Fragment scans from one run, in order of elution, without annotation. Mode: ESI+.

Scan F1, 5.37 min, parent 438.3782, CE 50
76.828 : 885, 89.060 : 1000, 96.544 : 805, 158.801 : 813

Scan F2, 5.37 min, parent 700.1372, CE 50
133.040 : 816, 139.992 : 1000, 416.386 : 903

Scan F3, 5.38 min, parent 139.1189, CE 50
44.049 : 28, 47.053 : 90, 74.087 : 164, 92.110 : 1000
139.121 : 62

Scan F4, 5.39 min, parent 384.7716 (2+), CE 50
102.091 : 1000, 119.535 : 448, 145.051 : 436, 192.935 : 398
287.706 : 443, 308.791 : 426

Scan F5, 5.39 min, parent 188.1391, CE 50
72.055 : 980, 85.141 : 1000, 97.655 : 993

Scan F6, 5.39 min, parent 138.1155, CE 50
73.084 : 166, 91.107 : 1000, 91.113 : 216, 92.110 : 621

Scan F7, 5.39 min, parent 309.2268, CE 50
323.772 : 875, 466.253 : 908, 536.292 : 806, 1168.093 : 1000
2345.468 : 930

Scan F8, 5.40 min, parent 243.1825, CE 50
63.170 : 845, 104.688 : 834, 145.191 : 1000

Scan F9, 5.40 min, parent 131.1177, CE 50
44.050 : 147, 69.070 : 142, 86.096 : 1000, 101.116 : 48
131.118 : 431

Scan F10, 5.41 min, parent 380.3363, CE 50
100.852 : 883, 120.941 : 862, 143.140 : 829, 204.096 : 1000

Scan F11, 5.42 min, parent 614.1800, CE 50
200.129 : 110, 461.871 : 100, 481.132 : 148, 495.150 : 543
496.154 : 821, 555.166 : 898, 614.180 : 1000

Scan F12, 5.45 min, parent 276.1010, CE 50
63.994 : 326, 123.951 : 396, 200.085 : 1000, 232.007 : 353

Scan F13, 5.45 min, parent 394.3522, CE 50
261.815 : 823, 335.209 : 779, 394.348 : 1000

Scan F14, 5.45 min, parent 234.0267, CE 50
52.341 : 810, 60.487 : 893, 69.506 : 990, 94.931 : 853
125.331 : 889, 188.147 : 1000

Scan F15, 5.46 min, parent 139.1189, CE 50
44.049 : 31, 47.053 : 93, 74.087 : 146, 92.110 : 1000
139.121 : 54

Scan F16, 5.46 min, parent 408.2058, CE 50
54.896 : 430, 122.072 : 1000, 130.993 : 346, 144.102 : 617
236.855 : 364

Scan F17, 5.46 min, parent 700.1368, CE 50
74.809 : 844, 124.804 : 653, 330.189 : 718, 399.730 : 1000
433.461 : 754, 438.626 : 768

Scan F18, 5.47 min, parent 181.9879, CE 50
77.935 : 874, 110.010 : 1000, 141.064 : 946

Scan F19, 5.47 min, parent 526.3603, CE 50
89.059 : 455, 102.091 : 1000, 455.988 : 395, 520.362 : 374

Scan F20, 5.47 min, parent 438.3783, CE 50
65.313 : 792, 79.984 : 753, 89.059 : 1000, 114.662 : 796
232.441 : 849

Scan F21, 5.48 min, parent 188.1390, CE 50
73.085 : 813, 75.351 : 684, 97.862 : 706, 120.819 : 1000

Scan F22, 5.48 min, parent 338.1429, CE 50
50.211 : 371, 105.409 : 306, 109.846 : 315, 338.145 : 1000

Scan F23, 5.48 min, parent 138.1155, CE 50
47.053 : 172, 73.083 : 203, 91.107 : 1000, 91.113 : 156
92.110 : 443

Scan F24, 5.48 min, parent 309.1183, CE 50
294.710 : 1000

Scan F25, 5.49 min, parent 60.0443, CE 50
42.034 : 16, 43.018 : 370, 60.044 : 1000

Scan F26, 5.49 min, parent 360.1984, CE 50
58.065 : 527, 84.044 : 469, 91.054 : 1000, 101.888 : 473
287.048 : 457

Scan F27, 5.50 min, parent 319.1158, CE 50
97.036 : 874, 109.871 : 824, 139.887 : 874, 156.088 : 993
167.791 : 1000

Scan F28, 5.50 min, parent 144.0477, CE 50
55.054 : 67, 58.065 : 1000, 84.081 : 737, 102.055 : 139

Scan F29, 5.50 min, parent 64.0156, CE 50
40.358 : 833, 42.823 : 890, 43.679 : 814, 43.879 : 973
44.527 : 785, 44.936 : 731, 45.045 : 881, 45.933 : 760
47.129 : 786, 47.211 : 763, 47.643 : 1000, 50.033 : 749
54.757 : 831, 55.507 : 849, 55.608 : 832, 57.945 : 781
58.643 : 793, 61.309 : 916

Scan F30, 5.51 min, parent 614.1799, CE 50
287.018 : 84, 495.145 : 501, 496.155 : 674, 555.167 : 765
614.178 : 1000

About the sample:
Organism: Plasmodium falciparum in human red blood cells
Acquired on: Thermo Orbitrap Exploris 240
This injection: strain: PfD7-GFP; health: infected; time: 8 h; material: red blood cells; treatment: vehicle (DMSO); chromatography: HILIC; Atlantis Premier BEH Z-HILIC (100 x 2.1mm, 1.7um)
Data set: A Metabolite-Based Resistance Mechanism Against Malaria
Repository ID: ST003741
